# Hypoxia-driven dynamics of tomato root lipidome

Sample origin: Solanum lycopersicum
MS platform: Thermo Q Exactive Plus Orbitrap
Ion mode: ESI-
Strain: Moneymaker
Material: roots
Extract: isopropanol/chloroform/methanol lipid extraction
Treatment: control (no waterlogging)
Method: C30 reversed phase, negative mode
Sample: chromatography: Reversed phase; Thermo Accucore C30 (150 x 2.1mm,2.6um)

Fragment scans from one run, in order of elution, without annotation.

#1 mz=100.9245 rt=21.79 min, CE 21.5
99.9243[36.6]
100.9246[40.0]
100.9321[100.0]
101.0232[0.7]

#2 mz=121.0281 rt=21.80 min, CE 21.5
85.0030[2.0]
94.0283[7.2]
121.0282[100.0]

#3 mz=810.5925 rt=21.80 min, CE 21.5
100.9322[17.3]
112.9841[3.9]
115.9195[40.0]
158.9744[100.0]
249.2736[2.2]
277.2166[2.3]
327.0373[2.2]
746.7752[2.2]

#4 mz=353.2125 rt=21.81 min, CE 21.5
60.0469[1.7]
119.9578[2.4]
150.8611[2.1]
151.8186[1.9]
288.7191[2.1]
353.2121[100.0]

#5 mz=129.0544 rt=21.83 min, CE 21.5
85.0280[100.0]
99.9243[52.4]
101.0229[38.3]
107.1388[18.8]
129.0543[45.7]

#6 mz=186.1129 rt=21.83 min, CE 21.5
79.9781[1.3]
125.0958[59.4]
139.8885[3.8]
142.1219[1.9]
142.8969[12.6]
158.8918[17.5]
169.0862[2.6]
186.1127[100.0]

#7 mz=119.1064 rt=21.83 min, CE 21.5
88.9228[7.0]
92.9798[7.5]
99.9242[20.1]
100.9246[100.0]
101.9226[41.1]

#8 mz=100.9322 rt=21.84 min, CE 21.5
70.9206[2.1]
100.9321[100.0]

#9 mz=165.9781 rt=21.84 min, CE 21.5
57.9745[1.0]
134.0058[0.8]
165.9781[100.0]

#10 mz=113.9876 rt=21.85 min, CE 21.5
57.0329[2.1]
59.0486[5.8]
68.9942[100.0]
69.9976[95.1]
97.9299[22.5]
113.9877[19.3]

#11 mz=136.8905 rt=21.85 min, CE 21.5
90.0744[1.9]
93.0331[26.7]
136.8905[100.0]

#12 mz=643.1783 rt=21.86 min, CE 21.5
100.9321[17.7]
115.9194[55.2]
158.9745[100.0]
199.1521[3.4]
258.8145[2.9]
267.7760[2.9]
273.9481[2.7]
308.2129[3.4]
329.6626[3.3]
390.7758[3.1]
441.7336[3.2]

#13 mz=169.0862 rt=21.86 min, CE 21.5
55.0175[3.5]
71.0487[13.4]
83.0488[4.8]
97.0644[7.3]
123.0797[5.6]
125.0595[12.8]
125.0959[100.0]
169.0861[42.5]

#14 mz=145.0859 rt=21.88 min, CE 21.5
83.0488[6.0]
99.0799[2.7]
99.9241[6.1]
100.9322[64.9]
101.0595[6.1]
101.9324[5.6]
115.9194[100.0]
116.9195[10.7]
116.9274[5.1]
145.0857[4.1]

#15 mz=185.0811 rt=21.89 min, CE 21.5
123.0806[5.2]
124.9477[3.8]
125.0956[22.1]
139.8881[5.5]
140.8669[6.0]
140.8986[63.5]
141.0538[4.9]
141.0909[70.4]
156.8938[100.0]
185.0810[48.2]

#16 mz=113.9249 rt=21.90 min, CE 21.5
57.0329[1.8]
59.0487[2.1]
68.9942[53.6]
69.9976[44.9]
70.0282[1.8]
87.9622[1.2]
97.9300[10.2]
113.9249[100.0]

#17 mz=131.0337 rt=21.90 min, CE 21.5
58.8884[4.0]
85.0644[17.5]
87.0437[48.9]
98.9375[8.3]
99.9242[32.5]
113.0225[6.8]
113.9248[100.0]
131.0335[24.4]

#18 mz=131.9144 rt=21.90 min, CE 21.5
99.9243[7.0]
100.9320[4.6]
115.9193[100.0]

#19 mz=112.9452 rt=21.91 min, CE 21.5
68.9942[100.0]

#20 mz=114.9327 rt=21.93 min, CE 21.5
68.9942[17.1]
97.9299[11.3]
99.9243[56.9]
114.9327[100.0]

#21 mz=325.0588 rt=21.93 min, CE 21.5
71.0362[4.0]
131.8755[1.4]
162.0247[28.6]
163.0326[14.3]
175.8653[2.2]
198.8501[1.4]
234.0040[1.5]
307.1913[2.5]
313.3272[1.5]
325.0588[100.0]

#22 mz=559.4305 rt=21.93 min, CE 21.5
69.9150[7.7]
69.9193[4.4]
179.0276[17.9]
195.0229[1.3]
236.7711[1.4]
244.2276[1.1]
310.1164[1.7]
415.3485[1.2]
486.2498[1.3]
547.8980[1.7]
559.4301[100.0]

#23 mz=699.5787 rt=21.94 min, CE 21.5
50.4278[27.0]
87.6697[27.8]
92.4438[29.0]
97.2661[100.0]
98.4689[30.7]
117.0390[28.3]
219.0751[41.1]
219.0942[34.2]

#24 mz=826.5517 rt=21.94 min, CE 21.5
70.0531[23.1]
71.0535[2.1]
100.9321[31.6]
115.9193[78.1]
116.9270[4.1]
144.9222[100.0]
144.9587[7.1]
167.8621[2.1]
372.0182[2.3]
663.6041[2.6]

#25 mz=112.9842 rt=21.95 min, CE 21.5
68.9942[100.0]
112.9842[10.4]

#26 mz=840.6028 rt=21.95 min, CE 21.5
100.9321[16.7]
115.9193[41.9]
158.9744[100.0]

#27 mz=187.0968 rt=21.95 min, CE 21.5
59.0123[1.4]
99.9241[1.5]
115.9192[1.0]
125.0596[1.1]
125.0959[47.0]
126.0991[3.4]
142.8972[6.2]
143.0703[1.1]
143.1067[1.1]
143.8977[8.2]
158.8921[10.8]
159.8927[14.0]
169.0855[2.1]
187.0968[100.0]

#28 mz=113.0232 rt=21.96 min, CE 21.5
68.9942[100.0]

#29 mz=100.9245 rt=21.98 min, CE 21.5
83.9295[1.7]
100.9246[100.0]

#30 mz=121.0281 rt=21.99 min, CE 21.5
54.7466[1.9]
66.1161[2.5]
70.6373[6.6]
70.6415[7.0]
94.0284[7.2]
121.0281[100.0]
